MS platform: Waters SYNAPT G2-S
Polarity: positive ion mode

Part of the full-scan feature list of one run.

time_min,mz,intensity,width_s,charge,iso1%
10.47,232.887,1.8e2,21,-,-
10.52,361.182,3.1e2,14,-,-
10.52,312.326,2.6e2,76,-,-
10.52,217.119,2.6e2,13,-,-
10.52,110.064,2.5e2,15,-,-
10.52,237.182,2.5e2,31,-,-
10.52,225.909,2.0e2,40,-,-
10.54,156.885,2.6e2,13,-,-
10.54,233.070,2.4e2,10,-,-
10.54,217.160,2.1e2,12,-,-
10.54,223.166,1.7e2,10,-,-
10.54,199.176,1.6e2,35,-,-
10.54,171.095,1.3e2,21,-,-
10.56,219.053,1.5e2,17,-,-
10.56,338.260,1.3e2,11,-,-
10.57,278.097,4.5e2,4,-,-
10.57,101.994,3.7e2,6,-,-
10.57,297.218,3.1e2,13,-,-
10.57,601.897,2.9e2,9,-,-
10.57,195.135,2.5e2,18,-,-
10.57,156.036,2.2e2,9,-,-
10.57,436.354,2.2e2,17,-,-
10.57,305.175,1.7e2,23,-,-
10.59,557.366,4.7e2,6,2,82
10.59,379.227,3.0e2,18,-,-
10.59,78.992,2.8e2,28,-,-
10.59,193.118,2.8e2,9,-,-
10.59,263.161,2.5e2,27,-,-
10.59,284.236,2.5e2,36,-,-
10.59,327.228,1.6e2,14,-,-
10.59,311.167,1.2e2,7,-,-
10.61,311.181,3.6e2,7,-,-
10.61,271.189,3.3e2,18,-,-
10.61,165.123,1.4e2,12,-,-
10.62,137.958,4.6e2,50,-,-
10.62,327.199,3.6e2,12,-,-
10.62,173.092,3.1e2,8,-,-
10.62,307.133,3.1e2,27,-,-
10.62,221.148,2.8e2,26,-,-
10.62,179.102,2.2e2,11,-,-
10.65,213.886,4.7e2,13,-,-
10.65,127.972,3.5e2,19,-,-
10.65,338.349,2.7e2,11,-,-
10.65,135.074,2.6e2,12,-,-
10.65,123.110,2.5e2,25,-,-
10.65,175.106,2.2e2,33,-,-
10.65,126.965,2.2e2,37,-,-
10.65,92.959,2.1e2,13,-,-
10.65,357.244,2.1e2,20,-,-
10.65,111.073,1.5e2,19,-,-
10.68,183.108,4.1e2,8,-,-
10.68,138.095,2.4e2,9,-,-
10.68,185.110,2.4e2,13,-,-
10.68,125.077,2.4e2,13,-,-
10.68,275.123,2.1e2,9,-,-
10.73,153.108,4.1e2,9,-,-
10.73,155.123,3.7e2,6,-,-
10.73,242.282,3.3e2,6,-,-
10.73,149.076,2.6e2,10,-,-
10.73,303.123,2.1e2,13,-,-
10.73,147.075,2.1e2,14,-,-
10.74,284.295,4.5e2,8,-,-
10.74,181.103,4.1e2,9,-,-
10.74,153.122,3.9e2,14,-,-
10.74,371.189,3.5e2,17,-,-
10.74,147.111,3.3e2,8,-,-
10.74,121.095,3.2e2,61,-,-
10.74,91.498,2.5e2,12,-,-
10.74,245.877,2.3e2,28,-,-
10.74,179.139,2.3e2,18,-,-
10.74,251.162,2.3e2,11,-,-
10.74,279.157,2.0e2,13,-,-
10.74,83.078,1.9e2,14,-,-
10.74,128.057,1.9e2,8,-,-
10.74,299.109,1.7e2,13,-,-
10.74,302.079,1.2e2,9,-,-
10.76,291.194,2.5e2,7,-,-
10.76,233.150,2.2e2,8,-,-
10.76,431.287,2.0e2,10,-,-
10.76,341.196,2.0e2,6,-,-
10.76,179.059,2.0e2,22,-,-
10.76,195.131,1.5e2,8,-,-
10.76,275.165,1.4e2,12,-,-
10.77,144.976,4.2e2,52,-,-
10.77,157.078,3.0e2,21,-,-
10.77,423.204,2.9e2,5,-,-
10.77,415.137,2.4e2,12,-,-
10.79,233.075,3.9e2,14,-,-
10.79,192.142,3.5e2,10,-,-
10.79,193.155,3.4e2,47,-,-
10.79,111.961,3.0e2,7,-,-
10.79,436.349,1.7e2,9,-,-
10.80,217.104,4.1e2,7,-,-
10.80,235.130,3.3e2,8,-,-
10.80,279.193,3.3e2,13,-,-
10.80,257.133,2.8e2,16,-,-
10.80,277.179,2.8e2,14,-,-
10.80,219.133,2.5e2,6,-,-
10.80,769.332,2.2e2,8,-,-
10.80,145.948,2.2e2,13,-,-
10.80,411.152,1.6e2,8,-,-
10.80,319.225,1.5e2,7,-,-
10.82,207.170,3.5e2,8,-,-
10.82,231.135,3.3e2,31,-,-
10.82,457.282,2.4e2,17,-,-
10.82,271.262,1.8e2,28,-,-
10.82,216.125,1.5e2,16,-,-
10.82,221.148,1.3e2,5,-,-
10.84,87.997,4.6e2,12,-,-
10.84,265.179,2.8e2,11,-,-
10.84,163.143,2.6e2,20,-,-
10.84,309.203,2.4e2,11,-,-
10.84,156.037,1.9e2,22,-,-
10.84,253.119,1.7e2,7,-,-
10.85,218.149,4.5e2,10,-,-
10.85,309.149,4.1e2,12,-,-
10.85,371.185,3.8e2,13,-,-
10.85,101.957,3.0e2,49,-,-
10.85,109.963,2.7e2,68,-,-
10.85,270.100,2.5e2,25,-,-
10.85,125.088,2.3e2,6,-,-
10.85,250.184,1.9e2,12,-,-
10.85,133.080,1.8e2,17,-,-
10.87,219.170,4.6e2,10,-,-
10.87,284.293,4.2e2,12,-,-
10.87,338.344,3.9e2,64,-,-
10.87,183.096,3.6e2,11,-,-
10.87,151.092,3.3e2,12,-,-
10.87,309.189,3.3e2,10,-,-
10.87,146.974,2.3e2,25,-,-
10.87,255.155,2.3e2,11,-,-
10.87,282.278,2.2e2,17,-,-
10.87,304.298,1.7e2,10,-,-
10.87,214.120,1.4e2,10,-,-
10.90,149.127,3.3e2,17,-,-
10.90,230.887,3.0e2,16,-,-
10.90,384.269,2.7e2,12,-,-
10.90,517.256,2.6e2,17,-,-
10.90,476.177,2.6e2,70,-,-
10.90,240.093,2.4e2,8,-,-
10.90,213.106,2.4e2,19,-,-
10.90,293.110,2.4e2,18,-,-
10.90,167.137,2.3e2,9,-,-
10.90,246.859,2.1e2,22,-,-
10.90,145.095,2.0e2,14,-,-
10.90,195.170,1.9e2,7,-,-
10.94,110.064,4.5e2,21,-,-
10.94,516.256,3.9e2,6,-,-
10.94,100.503,3.4e2,12,-,-
10.94,91.047,2.5e2,28,-,-
10.96,523.208,4.3e2,13,-,-
10.96,388.346,4.2e2,8,-,-
10.96,236.166,3.5e2,33,-,-
10.96,270.104,3.2e2,16,-,-
10.96,395.175,2.5e2,34,-,-
10.96,505.193,2.3e2,18,-,-
10.96,281.210,2.2e2,18,-,-
10.96,187.144,2.0e2,12,-,-
10.96,88.995,1.6e2,17,-,-
10.96,187.107,1.6e2,15,-,-
10.98,397.238,4.7e2,6,-,-
10.98,453.218,4.6e2,16,-,-
10.98,195.098,4.6e2,9,-,-
10.98,90.500,3.8e2,62,-,-
10.98,125.957,2.3e2,9,-,-
10.98,681.250,2.0e2,9,-,-
11.01,381.137,4.3e2,7,-,-
11.01,137.036,4.3e2,66,-,-
11.01,133.059,3.7e2,19,-,-
11.01,143.975,3.3e2,11,-,-
11.01,321.131,2.8e2,8,-,-
11.01,525.249,2.7e2,12,-,-
11.01,291.194,2.5e2,16,-,-
11.01,326.217,2.4e2,13,-,-
11.01,225.108,2.4e2,19,-,-
11.01,133.095,2.3e2,10,-,-
11.01,241.064,1.9e2,10,-,-
11.04,379.226,4.6e2,8,-,-
11.04,645.213,2.8e2,8,-,-
11.04,233.150,2.8e2,11,-,-
11.04,115.973,2.7e2,36,-,-
11.04,203.138,2.4e2,9,-,-
11.04,170.093,2.1e2,8,-,-
11.04,233.186,1.5e2,16,-,-
11.04,305.210,1.2e2,16,-,-
11.04,274.168,1.1e2,17,-,-
11.07,135.074,3.0e2,19,-,-
11.07,181.119,2.1e2,9,-,-
11.07,476.181,2.0e2,17,-,-
11.07,167.981,1.9e2,19,-,-
11.07,279.231,1.8e2,17,-,-
11.07,381.171,1.6e2,9,-,-
11.09,281.172,2.8e2,11,-,-
11.09,175.143,2.5e2,51,-,-
11.09,166.091,1.5e2,7,-,-
11.09,419.180,1.3e2,16,-,-
11.12,102.947,3.3e2,63,-,-
11.12,367.267,2.7e2,25,-,-
11.12,329.234,2.5e2,12,-,-
11.12,233.078,1.9e2,11,-,-
